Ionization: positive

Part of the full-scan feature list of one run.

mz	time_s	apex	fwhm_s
584.564	1020	2.4e1	3
913.354	1020	2.3e1	3
974.441	1020	2.1e1	3
521.436	1020	2.0e1	4
973.456	1021	4.3e1	4
643.529	1021	3.6e1	8
927.438	1021	3.3e1	4
546.457	1021	2.2e1	2
688.618	1021	4.3e1	4
631.539	1021	3.8e1	9
671.569	1021	3.1e1	5
660.589	1022	4.8e1	3
977.444	1022	2.4e1	5
339.780	1022	5.0e1	4
538.492	1022	4.2e1	4
567.502	1022	3.3e1	5
600.490	1022	3.1e1	8
1895.955	1022	2.6e1	5
251.171	1023	5.4e1	3
995.426	1023	3.6e1	3
657.536	1023	2.6e1	5
103.961	1023	1.9e1	16
910.387	1023	1.7e1	5
532.439	1023	2.4e1	6
313.315	1024	4.1e1	3
1095.439	1024	4.1e1	5
672.563	1024	3.5e1	3
551.478	1024	3.5e1	7
581.538	1024	3.4e1	5
556.526	1024	3.3e1	5
710.612	1024	2.1e1	4
1231.391	1024	1.6e1	3
642.533	1024	4.8e1	14
567.516	1024	4.1e1	13
1095.422	1024	3.6e1	9
1127.367	1024	3.0e1	6
705.629	1024	2.7e1	3
535.448	1024	2.6e1	5
655.523	1024	2.5e1	3
507.421	1024	2.0e1	6
713.626	1024	1.3e1	4
1067.461	1025	5.4e1	8
916.375	1025	4.6e1	7
1001.418	1025	4.5e1	3
995.413	1025	3.4e1	5
909.405	1025	2.9e1	4
1008.477	1025	2.1e1	5
469.893	1025	1.6e1	3
229.134	1025	3.2e1	5
756.656	1025	2.4e1	5
949.413	1025	2.2e1	6
637.582	1026	5.4e1	6
602.514	1026	5.2e1	4
680.649	1026	3.8e1	3
716.628	1026	3.8e1	3
102.131	1026	3.8e1	65
887.377	1026	3.6e1	6
621.560	1026	5.3e1	8
605.534	1026	4.9e1	4
525.473	1026	3.1e1	4
673.586	1026	2.9e1	4
112.091	1026	2.8e1	4
779.427	1026	1.8e1	4
595.539	1027	5.4e1	5
551.484	1027	4.3e1	3
656.561	1027	4.0e1	4
643.525	1027	3.2e1	4
701.586	1027	3.1e1	8
215.122	1027	2.7e1	8
496.445	1027	2.5e1	3
897.350	1027	2.3e1	6
528.494	1027	2.0e1	3
581.527	1027	5.8e1	2
565.505	1027	4.7e1	5
586.484	1027	4.6e1	20
742.642	1027	3.7e1	2
508.453	1027	3.1e1	7
146.981	1027	3.0e1	10
569.535	1027	2.6e1	5
1002.424	1027	2.6e1	7
482.419	1027	2.5e1	5
511.454	1027	1.8e1	3
623.565	1028	5.1e1	5
522.457	1028	4.5e1	16
572.476	1028	3.7e1	8
663.609	1028	3.6e1	5
1127.382	1028	2.1e1	3
909.387	1028	2.0e1	5
584.560	1028	4.0e1	5
512.475	1028	3.6e1	3
700.592	1028	3.6e1	7
355.266	1028	3.3e1	4
907.403	1028	2.5e1	6
828.334	1028	2.5e1	8
484.450	1028	2.1e1	4
649.585	1029	5.5e1	10
635.580	1029	4.9e1	7
579.507	1029	4.7e1	4
631.539	1029	4.6e1	4
561.468	1029	3.1e1	4
855.391	1029	2.5e1	4
619.546	1029	5.7e1	5
702.624	1029	5.2e1	2
573.466	1029	3.9e1	7
859.524	1029	3.8e1	8
734.661	1029	3.6e1	5
639.617	1029	2.1e1	5
591.512	1030	5.8e1	20
647.569	1030	5.5e1	15
399.279	1030	5.1e1	9
645.552	1030	5.0e1	10
670.571	1030	4.8e1	5
867.350	1030	3.7e1	9
555.522	1030	3.4e1	6
494.424	1030	3.1e1	4
304.955	1030	2.0e1	6
949.394	1030	1.5e1	6
633.552	1031	5.6e1	7
642.544	1031	5.0e1	8
563.482	1031	4.4e1	7
659.553	1031	4.3e1	6
553.500	1031	3.9e1	10
541.503	1031	2.5e1	4
102.091	1031	1.7e1	4
725.628	1031	1.4e1	4
399.289	1031	5.9e1	4
686.601	1031	5.0e1	9
535.454	1031	3.2e1	9
559.446	1031	2.4e1	7
186.147	1031	2.1e1	7
385.282	1031	1.8e1	5
537.871	1031	1.8e1	4
631.520	1032	5.0e1	3
129.990	1032	4.6e1	14
569.528	1032	3.5e1	7
215.120	1032	3.4e1	5
520.434	1032	3.0e1	4
532.438	1032	2.6e1	4
444.308	1032	2.5e1	5
523.465	1032	2.2e1	3
869.375	1032	2.0e1	3
540.501	1032	5.2e1	4
362.904	1032	3.6e1	9
575.479	1033	3.3e1	4
575.370	1033	3.2e1	5
561.460	1033	3.6e1	9
728.649	1033	2.7e1	9
545.430	1033	1.9e1	4
747.279	1033	1.0e1	6
420.290	1034	5.3e1	11
560.457	1034	4.4e1	3
512.471	1034	3.7e1	4
860.532	1034	2.4e1	4
514.495	1034	2.2e1	6
498.463	1034	2.2e1	6
500.479	1034	1.9e1	8
465.379	1034	1.8e1	4
331.180	1034	1.3e1	6
526.495	1034	5.2e1	26
601.493	1034	4.0e1	8
712.605	1034	3.3e1	5
229.135	1034	3.2e1	10
689.612	1034	2.9e1	5
103.957	1034	1.9e1	2
420.299	1035	4.9e1	4
537.476	1035	3.3e1	4
496.449	1035	2.6e1	4
519.424	1035	2.1e1	5
893.405	1035	5.4e1	5
614.516	1035	4.7e1	5
643.518	1035	4.4e1	6
469.890	1035	4.2e1	6
730.644	1035	3.5e1	4
566.841	1035	3.3e1	10
326.862	1035	2.1e1	7
861.564	1035	1.7e1	6
487.327	1036	4.8e1	16
732.666	1036	3.6e1	7
691.623	1036	3.1e1	4
658.568	1036	5.8e1	7
744.660	1036	3.8e1	3
598.457	1036	3.2e1	6
593.523	1037	5.5e1	6
355.264	1037	5.1e1	17
413.246	1037	4.8e1	8
522.459	1037	4.7e1	4
728.611	1037	3.4e1	4
215.121	1037	3.3e1	7
671.552	1037	3.2e1	5
146.986	1037	2.8e1	4
540.506	1037	5.7e1	6
536.483	1037	4.6e1	6
700.601	1037	4.4e1	5
758.653	1037	1.7e1	3
688.604	1038	5.5e1	3
665.618	1038	4.5e1	3
551.487	1038	4.4e1	18
684.571	1038	4.4e1	17
506.428	1038	2.8e1	5
557.431	1038	2.2e1	4
217.098	1038	2.0e1	10
400.295	1038	1.9e1	5
742.427	1038	5.5e1	3
689.589	1038	3.9e1	7
673.571	1038	3.2e1	3
537.867	1038	1.5e1	5
631.533	1039	5.7e1	7
524.473	1039	5.1e1	25
609.565	1039	4.9e1	5
569.534	1039	3.4e1	3
574.482	1039	4.8e1	5
510.461	1039	4.3e1	5
362.914	1039	4.0e1	4
547.442	1039	3.0e1	5
958.467	1039	1.6e1	4
656.547	1040	5.5e1	4
182.188	1040	3.7e1	18
464.346	1040	2.5e1	3
617.512	1040	5.8e1	5
536.474	1040	5.4e1	12
645.544	1040	5.3e1	6
577.496	1040	5.0e1	15
229.131	1040	3.9e1	6
615.504	1041	4.6e1	7
601.501	1041	4.4e1	4
653.623	1041	3.1e1	3
567.517	1041	5.4e1	13
534.453	1041	4.5e1	6
724.605	1041	3.1e1	6
853.394	1041	3.0e1	9
514.482	1041	2.8e1	3
573.468	1041	2.6e1	5
854.384	1041	2.5e1	3
702.621	1042	4.9e1	6
129.993	1042	4.6e1	7
549.465	1042	3.7e1	9
522.452	1042	3.5e1	3
542.520	1042	3.1e1	13
712.599	1042	3.0e1	7
635.578	1042	5.4e1	5
362.908	1042	4.8e1	7
628.539	1042	4.2e1	4
728.643	1042	3.6e1	6
641.534	1042	3.2e1	4
773.707	1042	2.5e1	4
494.437	1042	2.5e1	4
484.451	1042	2.3e1	7
112.091	1042	2.1e1	4
704.619	1043	5.7e1	5
304.961	1043	2.7e1	10
186.148	1043	1.9e1	4
729.657	1043	1.5e1	4
406.311	1043	1.2e1	4
273.155	1043	4.9e1	12
534.464	1043	4.8e1	9
442.276	1043	4.0e1	5
575.488	1043	3.5e1	5
558.459	1043	2.8e1	3
811.435	1043	2.7e1	3
673.838	1043	1.8e1	5
671.564	1044	2.8e1	4
634.823	1044	2.4e1	8
102.096	1044	2.1e1	9
528.509	1044	1.8e1	4
751.683	1044	1.4e1	4
637.590	1044	4.7e1	9
591.522	1044	4.6e1	8
455.280	1044	3.5e1	4
401.915	1044	2.9e1	4
689.099	1044	2.5e1	3
649.592	1045	5.0e1	4
661.576	1045	4.7e1	10
700.154	1045	1.9e1	5
605.537	1045	5.1e1	8
670.562	1045	4.6e1	5
546.463	1045	4.2e1	8
560.476	1045	4.0e1	11
304.957	1045	3.6e1	5
566.841	1045	3.5e1	4
522.464	1045	3.4e1	3
401.906	1045	3.1e1	7
555.524	1045	3.1e1	3
588.509	1046	5.7e1	5
698.157	1046	4.0e1	7
673.575	1046	3.9e1	11
512.473	1046	3.7e1	4
547.462	1046	3.3e1	6
686.146	1046	2.1e1	4
588.497	1046	5.8e1	12
421.307	1046	5.1e1	4
577.505	1046	5.0e1	5
338.328	1046	4.8e1	6
413.249	1046	4.7e1	6
589.500	1046	4.5e1	3
229.136	1046	4.2e1	4
758.656	1046	2.6e1	4
338.320	1047	5.3e1	8
663.599	1047	5.2e1	8
692.641	1047	5.0e1	4
688.611	1047	5.0e1	10
563.481	1047	4.7e1	12
510.459	1047	4.1e1	3
730.641	1047	3.8e1	3
685.576	1047	2.6e1	4
727.618	1047	1.6e1	3
462.824	1047	1.5e1	5
668.583	1047	4.8e1	4
720.642	1047	4.2e1	4
487.337	1047	2.5e1	5
678.630	1048	5.7e1	7
520.445	1048	3.4e1	4
498.470	1048	2.9e1	5
565.499	1048	5.0e1	7
630.434	1048	3.5e1	4
966.357	1048	2.2e1	5
1707.847	1049	2.6e1	3
229.132	1049	1.8e1	3
702.612	1050	4.8e1	9
1465.762	1050	4.3e1	2
529.359	1050	3.0e1	3
569.546	1050	2.5e1	4
597.559	1050	4.6e1	8
882.412	1050	3.7e1	3
733.626	1050	2.8e1	7
840.378	1051	4.1e1	4
583.553	1051	2.6e1	4
1044.634	1051	2.4e1	4
827.310	1051	1.8e1	5
595.542	1051	5.6e1	4
629.515	1051	4.0e1	9
714.626	1051	3.5e1	10
508.442	1051	3.4e1	6
635.577	1052	5.5e1	12
688.604	1052	5.3e1	5
716.626	1052	4.6e1	10
553.512	1052	3.3e1	5
691.626	1052	3.2e1	9
523.467	1052	2.2e1	4
635.563	1052	5.8e1	11
567.517	1052	5.5e1	8
591.509	1052	5.3e1	5
659.556	1052	4.8e1	10
669.560	1052	4.3e1	6
689.617	1052	3.7e1	5
773.733	1052	3.0e1	9
492.425	1052	2.4e1	3
961.485	1053	5.9e1	3
706.645	1053	5.3e1	5
663.591	1053	4.7e1	3
642.538	1053	4.6e1	5
229.135	1053	3.6e1	8
585.463	1053	2.2e1	4
102.093	1053	1.9e1	4
511.483	1053	1.7e1	4
574.486	1053	5.7e1	11
661.583	1053	5.2e1	12
670.569	1053	5.0e1	4
547.450	1053	3.9e1	5
730.629	1053	3.8e1	3
744.641	1053	3.6e1	4
698.585	1053	3.1e1	5
539.488	1053	2.5e1	6
217.102	1053	2.4e1	4
331.191	1053	1.4e1	4
602.504	1054	5.8e1	6
649.576	1054	5.4e1	6
621.568	1054	5.3e1	8
629.522	1054	4.2e1	6
575.483	1054	3.6e1	5
546.455	1054	3.6e1	13
600.493	1054	3.3e1	3
509.437	1054	1.8e1	4
471.304	1054	1.5e1	5
638.606	1054	5.8e1	4
182.190	1054	3.6e1	13
712.627	1054	2.5e1	4
498.461	1054	2.5e1	7
796.695	1054	1.7e1	3
633.558	1055	5.4e1	14
273.158	1055	5.2e1	7
961.503	1055	4.7e1	7
686.601	1055	4.4e1	5
522.465	1055	4.0e1	6
655.547	1055	3.9e1	9
512.479	1055	3.6e1	3
671.569	1055	3.6e1	6
561.478	1055	3.3e1	7
572.484	1055	3.0e1	4
215.119	1055	2.8e1	7
560.466	1055	4.0e1	8
524.467	1055	3.9e1	5
556.540	1055	3.2e1	8
128.147	1056	4.6e1	3
326.864	1056	3.4e1	4
675.602	1056	3.3e1	5
186.148	1056	3.5e1	6
586.483	1056	3.1e1	10
893.398	1056	2.0e1	3
102.133	1057	5.6e1	9
129.990	1057	4.8e1	16
